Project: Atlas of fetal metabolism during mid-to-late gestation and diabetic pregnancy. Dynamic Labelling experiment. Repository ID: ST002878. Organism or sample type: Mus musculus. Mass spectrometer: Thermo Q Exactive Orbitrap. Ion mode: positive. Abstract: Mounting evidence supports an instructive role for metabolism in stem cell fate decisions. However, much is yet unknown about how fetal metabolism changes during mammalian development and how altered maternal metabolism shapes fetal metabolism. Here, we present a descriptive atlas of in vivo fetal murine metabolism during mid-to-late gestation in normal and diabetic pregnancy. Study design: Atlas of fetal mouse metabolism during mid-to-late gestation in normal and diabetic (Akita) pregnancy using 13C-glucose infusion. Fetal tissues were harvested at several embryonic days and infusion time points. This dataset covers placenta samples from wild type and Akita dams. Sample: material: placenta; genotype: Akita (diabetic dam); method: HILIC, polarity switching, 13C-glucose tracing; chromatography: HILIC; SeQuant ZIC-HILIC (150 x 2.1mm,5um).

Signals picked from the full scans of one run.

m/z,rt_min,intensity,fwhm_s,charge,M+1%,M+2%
197.117,13.61,4.5e3,153,-,-,-
280.262,13.61,3.9e3,23,-,-,-
300.200,13.61,3.8e3,40,-,-,-
362.022,13.61,3.7e3,66,-,-,-
168.101,13.61,3.7e3,43,-,-,-
292.875,13.61,3.4e3,30,-,-,-
162.076,13.61,3.2e3,30,-,-,-
104.103,13.67,8.4e4,23,-,-,-
258.109,13.67,2.0e4,17,-,-,-
175.131,13.67,1.4e4,20,-,-,-
126.022,13.67,1.2e4,17,-,-,-
148.096,13.67,8.3e3,33,-,-,-
175.135,13.67,7.6e3,20,-,-,-
150.112,13.67,7.1e3,269,-,-,-
259.075,13.67,6.6e3,17,-,-,-
426.839,13.67,5.6e3,133,-,-,-
215.076,13.67,5.4e3,392,-,-,-
175.146,13.67,5.4e3,33,-,-,-
110.105,13.67,5.3e3,236,-,-,-
243.936,13.67,5.3e3,30,-,-,-
138.091,13.67,4.9e3,331,-,-,-
193.158,13.67,4.8e3,429,-,-,-
279.100,13.67,4.7e3,43,-,-,-
322.865,13.67,4.5e3,66,-,-,-
332.184,13.67,4.4e3,758,-,-,-
283.282,13.67,4.4e3,43,-,-,-
354.209,13.67,4.4e3,27,-,-,-
317.995,13.67,4.3e3,30,-,-,-
120.056,13.67,4.3e3,457,-,-,-
223.168,13.67,4.2e3,180,-,-,-
99.081,13.67,4.0e3,129,-,-,-
139.086,13.67,3.9e3,392,-,-,-
380.872,13.67,3.8e3,40,-,-,-
182.084,13.72,8.4e3,13,-,-,-
240.917,13.72,6.0e3,109,-,-,-
420.317,13.72,5.7e3,116,-,-,-
160.901,13.72,5.6e3,352,-,-,-
188.128,13.72,5.2e3,106,-,-,-
99.044,13.72,5.1e3,293,-,-,-
213.184,13.72,4.7e3,253,-,-,-
381.879,13.72,4.4e3,206,-,-,-
388.252,13.72,4.3e3,223,-,-,-
187.107,13.72,4.1e3,40,-,-,-
305.898,13.72,3.9e3,136,-,-,-
445.118,13.72,3.8e3,63,-,-,-
356.891,13.72,3.7e3,30,-,-,-
104.113,13.78,1.4e4,17,-,-,-
322.909,13.78,9.7e3,163,-,-,-
433.329,13.78,6.7e3,764,-,-,-
620.790,13.78,4.4e3,344,-,-,-
124.937,13.78,3.6e3,46,-,-,-
98.984,13.78,3.5e3,43,-,-,-
396.915,13.83,1.2e4,289,-,-,-
128.082,13.83,4.3e3,585,-,-,-
515.985,13.83,3.1e3,36,-,-,-
151.625,13.89,1.1e4,20,-,-,-
382.875,13.94,1.4e4,229,-,-,-
112.108,13.94,1.0e4,86,-,-,-
103.087,13.94,4.0e3,76,-,-,-
250.999,13.94,3.2e3,23,-,-,-
112.117,13.94,3.2e3,50,-,-,-
130.086,14.00,5.8e4,53,-,-,-
148.116,14.00,4.9e3,50,-,-,-
96.089,14.05,4.2e3,262,-,-,-
393.284,14.05,2.7e3,43,-,-,-
364.864,14.11,4.0e3,213,-,-,-
186.185,14.11,3.1e3,33,-,-,-
145.097,14.11,2.9e3,27,-,-,-
249.184,14.11,2.9e3,17,-,-,-
134.117,14.16,4.4e3,23,-,-,-
143.070,14.16,3.2e3,13,-,-,-
99.092,14.16,2.8e3,20,-,-,-
194.136,14.16,2.6e3,43,-,-,-
278.902,14.22,1.1e4,220,-,-,-
300.927,14.22,4.9e3,213,-,-,-
141.102,14.22,3.1e3,27,-,-,-
313.982,14.27,3.3e3,20,-,-,-
172.169,14.27,3.2e3,50,-,-,-
125.082,14.27,2.8e3,33,-,-,-
404.173,14.33,1.8e4,40,-,-,-
244.932,14.33,1.4e4,289,-,-,-
326.880,14.33,6.4e3,285,-,-,-
123.594,14.33,4.3e3,17,-,-,-
209.153,14.33,3.9e3,107,-,-,-
445.163,14.33,3.4e3,30,-,-,-
165.091,14.33,3.2e3,23,-,-,-
136.112,14.33,3.0e3,154,-,-,-
81.045,14.33,3.0e3,70,-,-,-
212.108,14.38,8.7e3,47,-,-,-
218.936,14.38,6.9e3,265,-,-,-
247.178,14.38,6.7e3,17,-,-,-
317.996,14.38,4.1e3,67,-,-,-
262.143,14.38,3.8e3,236,-,-,-
299.257,14.38,3.7e3,140,-,-,-
243.936,14.38,3.6e3,167,-,-,-
246.921,14.38,3.1e3,80,-,-,-
265.917,14.38,2.7e3,37,-,-,-
294.205,14.38,2.6e3,40,-,-,-
321.912,14.38,2.5e3,63,-,-,-
189.123,14.44,7.2e3,27,-,-,-
